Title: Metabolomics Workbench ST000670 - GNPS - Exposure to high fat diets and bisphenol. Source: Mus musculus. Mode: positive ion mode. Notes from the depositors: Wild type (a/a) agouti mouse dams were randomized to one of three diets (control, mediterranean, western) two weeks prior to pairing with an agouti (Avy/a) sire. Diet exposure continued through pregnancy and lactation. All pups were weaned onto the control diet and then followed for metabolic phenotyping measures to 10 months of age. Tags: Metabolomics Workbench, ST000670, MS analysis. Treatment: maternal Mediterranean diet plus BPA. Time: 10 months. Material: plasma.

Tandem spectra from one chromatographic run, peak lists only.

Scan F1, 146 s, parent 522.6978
428.3726; 1000 | 184.0725; 619 | 504.3449; 98 | 369.3028; 53 | 104.1065; 49 | 506.3528; 45

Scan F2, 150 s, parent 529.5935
496.4210; 1000 | 283.1753; 559 | 470.3049; 217 | 479.3961; 167 | 496.3396; 124 | 177.1112; 42

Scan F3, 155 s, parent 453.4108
239.1488; 1000 | 240.1521; 717 | 436.3718; 648 | 133.0853; 248 | 89.0600; 107 | 134.0891; 87 | 177.1116; 76

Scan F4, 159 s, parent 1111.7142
581.2425; 1000 | 637.3038; 472 | 525.1799; 461 | 393.0854; 141 | 337.0238; 130 | 469.1164; 94

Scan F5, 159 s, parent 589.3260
531.2744; 1000 | 576.3325; 433 | 589.3249; 387 | 397.2020; 173 | 391.3403; 168 | 59.0628; 101 | 408.3631; 100 | 263.1273; 98 |
195.1226; 84 | 411.1855; 83 | 119.0844; 78 | 307.1151; 58

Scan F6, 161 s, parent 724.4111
724.4090; 1000 | 88.1133; 207 | 695.3574; 156 | 637.3056; 24 | 581.2438; 11 | 682.3615; 9

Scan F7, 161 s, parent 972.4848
637.3051; 1000 | 654.3327; 327 | 638.3124; 251 | 972.4855; 166 | 581.2439; 147 | 655.3364; 74

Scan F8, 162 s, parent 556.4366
538.3881; 1000 | 531.2737; 600 | 184.0720; 366 | 556.4405; 144 | 520.3756; 94 | 397.1989; 75 | 371.2267; 48

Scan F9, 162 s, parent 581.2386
581.2420; 1000 | 538.3853; 197 | 525.1811; 150 | 531.2670; 136 | 393.0859; 76 | 337.0228; 58 | 469.1177; 40 | 184.0697; 36 |
397.2006; 31 | 556.4524; 25 | 371.2240; 25 | 520.3747; 18 | 556.3776; 16 | 556.4295; 14 | 147.1145; 13 | 263.1305; 11 |
538.4508; 11 | 239.0493; 11

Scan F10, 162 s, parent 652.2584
581.2391; 1000 | 525.1802; 242 | 538.3820; 118 | 337.0241; 117 | 531.2737; 87 | 635.2885; 74 | 393.0830; 61 | 469.1176; 54

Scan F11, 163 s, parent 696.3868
675.2594; 1000 | 639.3132; 533 | 583.2472; 420 | 59.0621; 240 | 637.3025; 212 | 582.2481; 109 | 581.2453; 97 | 527.1840; 90 |
638.3075; 72 | 659.2867; 72 | 526.1783; 66 | 656.3404; 57

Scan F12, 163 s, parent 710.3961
696.3615; 1000 | 675.2618; 181 | 637.3029; 164 | 639.3105; 137 | 583.2532; 97 | 710.3944; 94 | 581.2435; 57

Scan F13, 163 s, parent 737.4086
696.3658; 1000 | 737.4095; 420 | 675.2664; 223 | 637.3005; 201 | 639.3073; 148 | 710.4074; 140 | 710.3882; 137 | 581.2451; 105 |
583.2517; 103 | 101.0696; 62 | 101.1092; 51 | 710.3342; 49 | 525.1743; 42 | 656.3311; 40

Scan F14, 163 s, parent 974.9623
637.3043; 1000 | 659.2858; 587 | 738.4215; 329 | 638.3075; 231 | 654.3304; 188 | 581.2404; 150 | 660.2881; 130 | 639.3096; 67 |
655.3347; 66

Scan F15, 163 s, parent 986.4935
637.3047; 1000 | 659.2850; 593 | 682.3615; 487 | 638.3057; 228 | 654.3317; 182 | 581.2422; 171 | 683.3655; 128 | 660.2893; 99 |
974.9678; 50 | 655.3353; 44 | 738.4196; 41

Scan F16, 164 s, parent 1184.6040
531.2742; 1000 | 1184.5994; 444 | 637.3027; 278 | 548.2988; 111 | 682.3604; 108 | 654.3269; 63 | 638.3109; 41

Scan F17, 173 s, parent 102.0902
60.0460; 1000 | 102.0916; 611 | 60.0816; 197

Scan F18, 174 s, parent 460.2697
379.2801; 1000 | 119.0857; 154 | 415.2067; 117 | 135.0779; 109 | 250.9729; 75

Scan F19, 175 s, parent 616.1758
531.2747; 1000 | 616.1762; 619 | 538.3865; 348 | 576.3316; 284 | 263.1273; 141 | 397.2000; 131 | 411.1786; 49 | 557.1545; 46

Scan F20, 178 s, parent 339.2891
339.2846; 1000 | 227.1855; 275 | 222.9086; 218 | 69.0727; 61 | 222.8043; 55

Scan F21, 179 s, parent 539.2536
539.2546; 1000 | 159.0800; 483 | 184.0733; 329 | 339.2196; 221 | 521.3779; 185 | 455.2690; 174 | 175.0138; 172 | 231.0783; 138 |
131.0847; 100 | 413.2670; 92 | 107.0508; 80 | 455.3111; 75 | 357.2345; 74 | 483.2042; 71 | 414.2721; 58 | 395.2549; 56 |
483.1834; 56 | 185.0728; 53

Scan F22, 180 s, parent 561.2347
561.2365; 1000 | 539.3890; 909 | 539.2556; 505 | 184.0728; 113 | 521.3801; 101 | 483.1940; 93 | 159.0799; 87 | 477.2477; 63 |
185.0764; 52 | 175.0126; 44 | 253.1231; 37

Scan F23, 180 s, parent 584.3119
561.2369; 1000 | 584.3130; 908 | 539.2570; 883 | 159.0786; 312 | 539.3900; 273 | 483.1928; 217 | 175.0171; 91 | 231.0774; 76 |
561.3708; 64 | 131.0837; 43

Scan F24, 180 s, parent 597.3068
597.3086; 1000 | 584.3138; 872 | 539.2556; 639 | 561.2333; 341 | 59.0619; 161 | 455.1339; 104 | 584.2081; 103 | 584.4552; 91 |
584.4230; 82 | 159.0782; 80 | 537.2867; 69 | 473.1444; 42 | 231.0806; 35

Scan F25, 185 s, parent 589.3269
531.2732; 1000 | 589.3273; 773 | 59.0622; 497 | 576.3335; 366 | 263.1281; 127 | 397.2011; 97 | 411.1799; 56

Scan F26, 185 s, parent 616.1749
616.1769; 1000 | 589.3277; 534 | 531.2742; 183 | 557.1626; 162 | 576.3339; 63 | 498.1488; 31 | 599.4358; 26 | 411.1744; 25

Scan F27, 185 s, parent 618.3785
616.1774; 1000 | 618.3804; 833 | 88.1126; 538 | 531.2764; 204 | 557.1636; 190 | 589.3260; 111 | 119.0851; 50 | 88.0773; 45

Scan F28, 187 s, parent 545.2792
435.1690; 1000 | 545.2749; 379 | 229.0025; 333 | 183.0408; 231 | 379.1035; 136 | 397.2018; 97 | 184.0763; 49 | 397.3022; 46 |
485.3559; 45 | 165.0314; 45

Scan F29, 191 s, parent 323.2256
323.2269; 1000 | 285.2937; 123 | 245.1051; 115 | 302.2397; 64 | 302.2741; 64 | 133.1038; 63 | 72.9608; 47 | 302.2999; 32

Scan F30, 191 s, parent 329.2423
329.2432; 1000 | 327.2884; 172 | 327.2029; 94 | 327.0800; 81 | 233.0367; 20 | 152.0691; 16 | 228.0927; 7

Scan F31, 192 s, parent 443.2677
367.2807; 1000 | 341.2355; 637 | 359.2458; 532 | 383.2518; 233 | 443.2715; 172 | 327.2195; 107 | 383.3302; 97 | 401.2598; 81 |
345.2307; 79 | 401.2981; 72 | 323.2238; 44

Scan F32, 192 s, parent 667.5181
667.5207; 1000 | 341.2368; 499 | 359.2465; 465 | 367.2803; 269 | 607.4994; 237 | 345.2293; 159 | 383.2513; 132 | 327.2184; 125 |
443.2693; 71 | 323.2249; 69 | 401.2893; 65 | 383.3288; 60 | 443.3358; 55 | 401.2595; 48 | 443.2016; 38 | 364.2522; 37 |
383.2806; 36 | 309.2060; 29

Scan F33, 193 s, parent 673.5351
329.2418; 1000 | 673.5353; 560 | 667.5173; 296 | 367.2807; 172 | 341.2337; 67 | 389.2619; 67 | 359.2453; 64 | 345.2299; 52 |
607.4932; 48 | 327.2212; 47 | 631.5121; 41

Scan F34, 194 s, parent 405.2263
149.0225; 1000 | 391.2831; 240 | 405.2291; 204 | 167.0333; 119 | 341.2350; 111 | 279.1584; 93 | 350.2986; 80 | 345.2203; 66 |
359.2522; 63 | 209.0781; 54

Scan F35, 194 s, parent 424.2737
413.2651; 1000 | 341.2348; 666 | 359.2471; 557 | 383.2558; 159 | 301.1391; 68 | 189.0199; 67 | 323.2270; 64 | 391.2728; 64 |
383.2871; 57 | 413.2980; 51

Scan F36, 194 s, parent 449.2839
413.2674; 1000 | 359.2474; 686 | 341.2376; 618 | 367.2840; 429 | 449.2894; 308 | 59.0609; 219 | 401.2573; 204 | 301.1442; 199 |
401.2905; 191 | 243.0195; 186 | 423.2220; 183 | 149.0307; 171 | 383.2762; 137 | 417.1581; 104 | 442.3217; 80 | 424.2752; 79 |
407.2716; 77 | 389.2534; 75

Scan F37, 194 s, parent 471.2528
471.2533; 1000 | 413.2706; 597 | 367.2834; 580 | 341.2373; 290 | 449.1840; 271 | 359.2492; 162 | 361.2820; 91 | 389.2661; 63 |
383.3014; 63 | 301.1458; 56 | 243.0207; 50 | 449.2784; 45 | 449.2993; 45 | 449.3203; 45

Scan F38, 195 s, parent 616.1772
616.1760; 1000 | 219.1740; 438 | 597.4010; 407 | 607.4960; 112 | 557.1589; 84 | 580.3671; 73 | 341.2386; 70 | 359.2422; 51 |
203.1421; 36 | 607.3942; 36 | 514.2350; 35 | 557.1890; 32 | 524.3096; 22 | 597.3326; 21 | 401.2930; 19 | 574.4066; 18

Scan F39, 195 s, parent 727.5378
667.5178; 1000 | 616.1776; 622 | 443.2670; 229 | 607.4995; 137 | 557.1653; 129 | 597.3987; 118 | 345.2304; 94 | 327.2196; 85 |
341.2377; 82 | 383.2502; 72 | 727.5398; 72 | 616.3434; 60 | 359.2478; 58 | 219.1728; 53 | 685.5374; 41

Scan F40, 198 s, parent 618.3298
618.3287; 1000 | 602.3550; 399

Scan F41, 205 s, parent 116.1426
116.1424; 1000 | 74.0979; 202 | 58.0679; 36 | 57.0747; 24 | 60.0845; 12

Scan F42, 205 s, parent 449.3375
391.2838; 1000 | 149.0235; 724 | 59.0622; 636 | 436.3438; 590 | 449.3365; 566 | 279.1586; 303 | 167.0348; 211 | 209.0810; 136 |
436.3994; 81 | 405.0420; 78 | 191.0753; 40

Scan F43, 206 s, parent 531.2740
531.2719; 1000 | 119.0842; 600 | 391.2845; 518 | 436.3430; 472 | 449.3299; 285 | 449.3489; 278 | 411.1755; 179 | 133.0664; 155 |
149.0212; 148 | 263.1251; 114 | 235.1482; 105 | 279.1587; 71 | 449.2915; 62 | 167.0368; 51 | 468.8969; 43 | 397.2064; 39 |
307.1105; 34 | 282.1678; 33

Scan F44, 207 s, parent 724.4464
724.4366; 1000 | 682.3635; 589 | 637.3406; 204 | 88.1122; 65 | 552.4038; 49 | 581.2834; 34

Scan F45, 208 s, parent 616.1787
616.1761; 1000 | 578.4168; 547 | 557.1636; 136 | 560.4005; 70 | 184.0733; 70 | 284.2942; 33 | 498.1443; 24

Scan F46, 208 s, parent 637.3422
616.1771; 1000 | 557.1626; 212 | 578.4169; 178 | 353.1902; 139 | 581.2812; 122 | 581.2441; 60 | 498.1526; 43 | 297.1266; 41

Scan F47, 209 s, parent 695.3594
695.3600; 1000 | 659.2873; 372 | 637.3054; 302 | 659.3219; 168 | 637.3425; 123 | 59.0619; 96 | 580.5345; 61 | 677.3055; 52 |
654.3291; 44 | 581.2331; 15

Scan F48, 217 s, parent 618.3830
618.3792; 1000 | 531.2744; 501 | 576.3263; 285 | 88.1121; 235 | 559.1625; 118 | 397.2021; 69 | 616.3845; 49 | 228.2695; 47 |
576.4938; 41 | 411.1782; 38 | 119.0867; 34 | 576.4199; 33 | 559.4760; 30 | 500.1540; 28 | 545.1499; 22 | 263.1248; 20

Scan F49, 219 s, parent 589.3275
589.3242; 1000 | 531.2696; 330 | 59.0619; 205 | 531.3862; 99 | 531.4473; 91 | 411.1890; 51 | 397.1978; 45 | 119.0853; 34 |
572.4575; 26 | 486.9038; 24 | 441.9769; 23 | 235.1480; 22 | 413.2565; 22 | 413.2728; 22 | 307.1158; 19 | 243.1014; 14

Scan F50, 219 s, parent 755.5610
480.2788; 1000 | 498.2868; 420 | 755.5572; 296 | 462.2650; 268 | 738.5359; 241 | 589.3256; 241 | 337.2501; 104 | 355.2619; 78 |
720.5186; 73 | 457.3582; 68 | 126.0208; 44 | 365.1369; 42 | 413.2628; 41

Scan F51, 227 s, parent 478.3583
88.1128; 1000 | 413.2663; 909

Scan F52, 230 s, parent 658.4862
658.4902; 1000 | 177.0904; 307 | 459.2581; 46 | 617.1794; 34 | 133.0638; 25 | 598.4228; 24

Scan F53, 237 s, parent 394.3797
59.0622; 1000 | 151.0279; 480 | 381.2956; 434 | 149.0223; 409 | 394.3791; 309 | 150.0266; 293 | 377.3283; 272 | 381.3826; 262 |
195.1215; 198 | 152.0307; 99 | 169.0371; 83 | 377.2844; 82 | 168.0346; 79 | 381.2167; 72 | 364.3073; 57 | 381.2406; 55 |
190.9484; 47 | 359.3287; 43

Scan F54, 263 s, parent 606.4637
184.0720; 1000 | 559.4710; 937 | 576.5000; 632 | 352.2524; 550 | 588.4614; 510 | 334.2401; 478 | 279.2325; 377 | 588.4398; 345 |
541.4597; 151 | 570.4500; 134 | 252.2674; 112 | 104.1080; 85 | 559.5063; 83 | 124.0058; 60 | 523.4512; 59 | 447.3580; 55 |
125.0013; 54 | 423.3877; 53

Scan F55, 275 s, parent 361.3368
338.3429; 1000 | 321.3167; 185 | 303.3065; 91

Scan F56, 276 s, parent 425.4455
88.1134; 1000 | 361.3289; 451 | 396.3942; 218 | 425.4479; 142 | 88.0778; 135 | 338.3403; 117 | 396.2660; 81 | 351.3376; 69

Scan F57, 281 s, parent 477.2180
417.1596; 1000 | 335.1778; 515 | 361.0973; 332 | 279.1153; 242 | 271.2057; 170 | 223.0513; 140 | 305.0346; 139 | 215.1428; 104 |
419.1653; 62 | 477.2164; 46 | 475.2269; 44 | 243.1744; 42

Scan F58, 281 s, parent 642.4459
417.1587; 1000 | 625.4093; 561 | 361.0975; 514 | 335.1776; 495 | 279.1141; 357 | 271.2065; 303 | 223.0506; 270 | 642.4375; 257 |
119.0860; 223 | 305.0371; 188 | 477.2188; 173 | 215.1415; 144 | 505.3530; 93 | 625.3265; 82 | 241.0600; 69 | 487.3459; 60 |
243.1745; 51 | 213.1623; 48

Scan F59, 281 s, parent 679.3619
679.3645; 1000 | 643.2919; 476 | 59.0627; 107

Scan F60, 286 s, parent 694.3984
694.3974; 1000 | 659.2663; 616 | 621.3097; 539 | 579.5327; 273 | 74.0976; 85 | 509.1835; 69 | 565.2469; 53

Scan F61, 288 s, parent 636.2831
594.4469; 1000 | 565.2490; 839 | 509.1870; 627 | 453.1249; 256 | 184.0736; 186 | 279.1170; 177 | 576.4393; 137 | 397.3888; 115 |
223.0482; 111 | 621.3129; 79 | 397.0605; 64 | 625.3052; 46

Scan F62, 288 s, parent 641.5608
624.3205; 1000 | 623.3164; 172 | 511.1917; 146 | 512.1951; 117 | 568.2572; 114 | 510.1874; 75 | 567.2550; 74 | 455.1283; 41

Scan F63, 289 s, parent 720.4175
645.2954; 1000 | 720.4128; 621 | 644.2963; 314 | 621.3090; 48 | 100.1119; 40

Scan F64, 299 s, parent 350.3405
350.3394; 1000 | 279.0919; 486 | 219.0558; 296 | 149.0233; 197 | 195.0509; 171 | 195.0179; 150 | 237.0616; 90 | 86.0945; 68 |
183.0366; 59 | 69.0718; 45 | 219.0847; 43 | 177.0540; 39 | 177.0405; 32 | 248.9788; 31 | 141.0139; 23

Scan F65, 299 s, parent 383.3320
383.3311; 1000 | 350.3424; 542 | 219.0581; 106 | 350.2311; 99 | 279.0901; 90 | 366.1962; 78 | 338.3411; 63 | 191.1813; 38 |
155.1095; 34 | 247.2414; 32 | 177.1611; 27 | 163.1464; 26

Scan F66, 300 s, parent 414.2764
149.0230; 1000 | 414.2713; 203 | 391.2874; 175 | 167.0330; 88

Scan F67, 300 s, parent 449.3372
59.0615; 1000 | 436.3398; 590 | 449.3433; 331 | 391.2846; 243 | 445.3723; 198 | 445.3427; 153 | 279.1607; 139 | 149.0252; 125 |
436.3710; 89 | 427.3652; 53

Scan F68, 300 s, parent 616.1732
458.4206; 1000 | 616.1755; 718 | 325.3100; 280 | 449.3401; 127 | 557.1727; 83 | 174.1452; 78 | 436.3385; 51

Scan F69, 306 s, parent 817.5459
817.5486; 1000 | 782.5695; 748 | 688.3964; 455 | 219.1739; 365 | 744.4600; 226 | 800.5206; 182 | 526.2944; 144 | 179.1061; 141 |
632.3293; 138 | 470.2307; 129 | 184.0729; 102 | 163.1104; 80 | 364.1865; 77 | 582.3509; 73 | 576.2706; 48 | 308.1252; 38

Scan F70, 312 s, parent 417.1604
383.3317; 1000 | 417.1592; 889 | 147.1155; 122 | 361.0979; 58 | 229.0032; 50 | 279.1227; 48 | 223.0509; 45 | 365.3175; 41

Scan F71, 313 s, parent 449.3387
59.0615; 1000 | 449.3370; 658 | 417.1579; 382 | 383.3302; 117

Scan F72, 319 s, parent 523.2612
523.2597; 1000 | 159.0795; 500 | 159.0195; 127 | 215.0822; 86 | 131.0850; 82 | 253.1193; 57 | 131.0486; 35 | 107.0496; 31 |
133.0652; 22 | 275.1395; 21

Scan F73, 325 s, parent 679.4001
653.4405; 1000 | 670.4670; 348 | 679.3972; 329 | 621.3463; 285 | 519.3680; 41

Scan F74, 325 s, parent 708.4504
698.4976; 1000 | 653.4413; 534 | 708.4456; 454 | 679.4004; 107 | 621.3424; 102 | 670.4649; 68 | 88.1122; 65 | 385.2975; 44
